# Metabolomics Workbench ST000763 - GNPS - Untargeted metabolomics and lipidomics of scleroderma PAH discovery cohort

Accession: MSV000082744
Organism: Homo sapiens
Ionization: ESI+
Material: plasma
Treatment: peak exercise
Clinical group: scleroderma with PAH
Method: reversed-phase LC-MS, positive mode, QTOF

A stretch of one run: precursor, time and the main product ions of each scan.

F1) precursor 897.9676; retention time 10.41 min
265.267 22
575.501 28
576.505 51
598.505 23
598.595 31
599.506 32
600.502 100
602.528 45
616.638 24
623.506 19
624.518 26
862.730 23
880.729 21
880.765 29

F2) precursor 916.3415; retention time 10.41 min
610.872 5
611.878 52
612.886 45
613.890 18
614.896 2
905.757 1
916.341 100

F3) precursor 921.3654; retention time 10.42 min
611.876 3
612.881 2
613.871 1
613.894 7
614.894 23
615.900 42
616.902 38
633.845 1
921.360 100

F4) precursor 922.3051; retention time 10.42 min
577.530 1
601.505 2
612.879 1
614.891 1
615.900 2
616.897 3
617.895 2
625.512 1
633.856 1
649.505 1
905.739 1
922.302 100

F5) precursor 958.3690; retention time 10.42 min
59.064 6
74.098 27
88.077 11
88.112 15
100.113 43
102.131 11
958.376 100

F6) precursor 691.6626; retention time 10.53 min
135.117 2
147.117 3
161.133 3
175.149 2
203.179 1
233.227 2
243.211 2
244.213 1
257.227 1
259.242 2
288.276 1
369.352 80
370.355 100
674.592 3

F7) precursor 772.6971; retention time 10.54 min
55.056 1
83.087 2
100.112 27
184.076 3
343.189 2
343.201 3
344.199 8
770.240 1
772.697 100

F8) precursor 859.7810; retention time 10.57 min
265.252 1
369.347 4
529.498 6
560.512 1
562.520 3
575.485 2
575.507 4
577.517 52
579.529 9
586.531 4
600.503 1
603.531 30
758.573 1
859.774 100

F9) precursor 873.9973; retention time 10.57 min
573.488 10
574.492 29
575.499 41
576.509 100
577.522 10
578.514 11
599.486 7
599.507 21
600.504 66
601.524 9
602.523 26
856.719 18
856.750 19
856.783 7

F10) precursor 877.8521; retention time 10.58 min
265.253 4
266.256 2
575.505 25
576.508 43
577.518 75
578.521 100
579.535 23
580.538 40
603.535 62
604.538 92
605.549 3
606.553 6
860.779 11
874.999 3

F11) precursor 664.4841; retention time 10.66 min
147.120 2
203.179 6
215.183 3
261.259 3
277.215 2
367.343 6
369.348 100
495.243 7
495.275 7
496.286 14
552.309 7
607.382 2
608.402 7
629.533 38

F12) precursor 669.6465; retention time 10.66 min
135.118 2
147.116 2
148.122 2
149.133 2
161.132 3
162.134 2
243.210 2
244.213 3
260.241 2
369.351 22
370.355 67
371.359 100
372.363 48
652.600 2

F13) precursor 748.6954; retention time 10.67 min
55.058 1
83.087 2
100.114 37
319.196 2
320.198 1
369.353 2
370.354 2
379.212 1
748.696 100

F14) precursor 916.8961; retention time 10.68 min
575.503 4
589.518 13
591.534 15
601.518 20
603.534 52
605.550 3
615.533 17
617.550 100
619.565 35
629.549 22
631.565 5
634.650 3
643.561 7
899.802 14

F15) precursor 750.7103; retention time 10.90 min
55.060 1
83.087 2
88.114 5
100.113 40
147.116 1
321.216 1
322.210 1
369.351 3
370.353 5
381.223 1
382.228 1
609.529 1
750.712 100

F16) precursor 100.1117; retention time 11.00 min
53.043 4
55.058 100
58.068 1
83.088 80
100.115 72

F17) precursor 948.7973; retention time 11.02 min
100.113 100
577.516 81
578.535 24
579.515 24
603.513 45
605.532 22
633.585 21
635.580 33
648.614 40
649.598 34
651.624 21
659.622 32
674.602 54
675.618 67

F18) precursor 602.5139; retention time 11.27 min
88.077 4
88.113 48
133.088 1
217.124 1
507.147 1
525.223 2
529.277 1
537.239 1
542.231 1
555.277 1
584.328 1
585.434 1
602.518 100

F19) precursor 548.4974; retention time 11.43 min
88.113 4
107.050 18
149.060 44
163.110 6
167.070 21
205.123 3
219.176 3
419.352 92
475.414 100
489.252 5
531.264 7
531.420 3
531.476 15
548.503 90

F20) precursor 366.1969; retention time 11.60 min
88.076 2
88.113 35
181.066 2
201.046 13
223.109 6
263.018 4
279.093 100
282.185 3
296.916 2
314.926 2
321.973 1
331.956 2
331.977 1
366.198 35

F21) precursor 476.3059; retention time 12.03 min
88.113 6
133.087 7
147.065 10
207.032 16
221.083 20
281.050 12
295.101 7
310.158 3
364.176 3
369.124 21
393.228 11
459.166 13
459.277 33
476.302 100

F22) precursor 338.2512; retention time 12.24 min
83.085 11
84.081 20
88.114 49
100.113 88
170.087 11
209.127 11
237.132 15
239.139 45
254.186 19
255.141 32
277.958 14
278.952 15
296.198 29
338.255 100

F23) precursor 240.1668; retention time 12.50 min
84.083 6
85.041 51
127.087 100
139.120 5
149.024 10
156.045 5
180.978 28
195.121 6
198.088 16
198.122 10
198.153 5
223.095 5
223.150 5
240.168 34

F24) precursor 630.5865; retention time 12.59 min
83.085 1
100.113 32
552.300 6
570.305 10
630.581 100

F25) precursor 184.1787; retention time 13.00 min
59.064 8
80.955 6
82.999 16
84.083 32
85.039 12
101.106 40
123.954 7
142.057 7
142.103 6
142.976 9
143.058 7
165.959 12
167.110 7
184.182 100

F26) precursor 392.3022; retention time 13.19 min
57.073 2
71.088 3
113.133 2
149.023 100
150.027 50
167.034 13
168.037 6
262.151 2
271.940 3
279.160 3
280.163 7
296.915 3
314.927 2
331.952 3

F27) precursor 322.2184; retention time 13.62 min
84.083 11
88.113 7
97.992 13
100.113 14
104.993 14
158.012 12
158.048 14
197.103 11
218.109 11
221.097 6
239.150 82
262.982 87
280.167 10
322.222 100

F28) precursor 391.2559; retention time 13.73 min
57.073 2
71.088 3
113.133 2
121.029 2
149.024 100
167.034 12
261.149 2
279.159 7

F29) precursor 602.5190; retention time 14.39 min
88.077 20
88.114 100
100.112 3
133.089 4
417.245 6
435.178 3
457.217 4
482.302 8
507.161 4
525.216 14
537.271 7
542.249 7
567.290 4
600.569 3

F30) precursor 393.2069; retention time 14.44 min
149.024 59
150.027 51
151.029 37
168.037 8
287.895 10
297.916 21
314.925 13
315.007 7
315.928 21
332.900 9
332.954 25
333.022 13
351.192 7
393.212 100

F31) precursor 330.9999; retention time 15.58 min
91.055 9
98.984 100
149.023 12
150.027 10
174.993 11
176.990 43
206.089 10
248.965 19
252.997 45
254.997 17
262.979 27
286.991 11
314.147 25
331.000 83

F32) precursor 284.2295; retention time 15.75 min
88.113 100
127.087 7
179.996 8
183.074 7
199.181 19
201.159 13
224.024 7
225.124 8
239.146 12
242.152 8
242.186 7
266.182 9
267.142 12
284.230 80

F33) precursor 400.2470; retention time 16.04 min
74.099 8
88.077 13
88.113 100
100.113 3
102.128 2
128.954 2
220.913 2
227.026 2
271.159 4
279.925 5
339.965 10
382.310 2
383.282 3
400.247 71

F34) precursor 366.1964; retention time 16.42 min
88.114 33
201.045 12
223.109 3
261.995 5
263.021 5
279.093 100
282.191 1
296.915 3
321.981 1
324.180 3
331.953 3
366.199 30

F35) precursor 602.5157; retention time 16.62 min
88.077 9
88.113 34
416.250 1
520.256 1
525.208 2
602.507 100

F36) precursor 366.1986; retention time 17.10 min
88.078 1
88.113 38
181.060 1
201.046 10
223.109 5
239.144 1
263.019 4
279.093 100
282.182 2
283.137 2
296.915 3
324.196 2
331.962 2
366.199 33

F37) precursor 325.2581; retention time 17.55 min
84.083 10
88.114 100
127.087 7
181.063 6
196.144 6
223.108 24
224.105 14
238.155 23
242.150 9
242.184 15
264.987 24
283.168 7
283.184 11
325.261 75

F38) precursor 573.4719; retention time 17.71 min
59.064 23
453.173 1
453.196 1
495.228 1
513.231 1
573.466 100

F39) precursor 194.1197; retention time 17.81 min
58.068 5
59.063 1
77.041 3
92.048 1
107.050 26
111.090 1
135.045 48
135.093 4
148.115 2
152.046 2
152.086 2
158.012 1
177.062 1
194.118 100

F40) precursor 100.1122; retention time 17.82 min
53.042 4
55.058 100
83.088 76
100.115 66

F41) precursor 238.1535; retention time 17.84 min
84.083 15
88.112 36
95.030 7
112.051 8
136.923 11
136.928 6
154.055 11
154.104 10
155.078 5
179.078 10
196.112 18
196.147 27
196.917 8
238.157 100

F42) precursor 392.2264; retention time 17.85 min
149.024 100
150.027 80
164.924 23
279.151 28
286.893 43
296.921 63
302.885 18
306.857 43
309.159 25
313.940 18
314.918 18
331.944 48
350.177 14
356.948 19

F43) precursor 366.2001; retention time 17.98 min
88.075 4
88.113 20
177.006 7
180.077 6
201.044 14
201.058 4
223.111 20
279.097 100
280.914 4
282.188 4
283.176 6
314.933 4
324.162 6
331.954 6

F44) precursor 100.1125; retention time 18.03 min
53.042 4
55.058 100
83.088 75
100.114 69

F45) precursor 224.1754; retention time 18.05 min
91.057 17
93.074 10
97.083 6
122.074 7
123.056 30
141.100 9
149.021 16
150.035 10
165.055 6
181.103 8
182.126 15
182.142 6
182.167 15
224.176 100

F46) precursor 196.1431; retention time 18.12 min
54.943 10
69.962 28
71.942 3
84.082 13
110.986 2
112.049 33
113.951 100
141.957 2
154.060 7
154.089 11
154.101 20
154.978 93
179.091 11
196.145 91

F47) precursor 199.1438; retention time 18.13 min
57.940 8
97.990 16
98.959 17
98.977 100
116.949 17
138.969 16
139.017 7
139.054 7
139.089 9
157.096 52
157.975 72
158.013 53
158.049 8
199.145 92

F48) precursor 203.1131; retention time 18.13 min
82.999 100
98.977 6
101.010 64
101.023 11
101.951 19
128.952 29
143.020 36
143.054 96
161.978 4
203.114 11

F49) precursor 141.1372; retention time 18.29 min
55.057 32
58.067 7
82.027 2
83.000 2
83.087 46
84.082 12
95.088 2
98.976 2
99.056 7
99.097 4
99.109 1
99.979 4
100.114 100
141.139 49

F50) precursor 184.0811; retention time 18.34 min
59.059 4
59.064 10
82.999 100
84.082 3
101.009 14
101.013 18
101.099 3
101.109 9
124.024 60
125.026 21
143.020 33
143.055 40
184.079 16

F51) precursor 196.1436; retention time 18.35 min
54.946 3
69.962 9
71.943 14
82.073 4
112.052 29
113.951 100
137.049 3
137.105 5
151.927 1
154.098 25
154.977 88
179.094 8
179.108 3

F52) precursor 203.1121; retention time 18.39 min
82.999 100
84.002 3
101.010 74
101.951 5
101.975 5
102.966 7
143.019 14
143.054 95
143.119 4
161.063 5
162.007 8
173.110 4
185.093 7
203.112 36

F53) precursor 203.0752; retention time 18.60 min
82.999 100
83.022 4
101.010 71
101.950 17
111.003 3
120.943 4
128.954 11
143.020 26
143.055 76
161.112 5
161.967 6
161.988 5
186.123 7
203.074 22
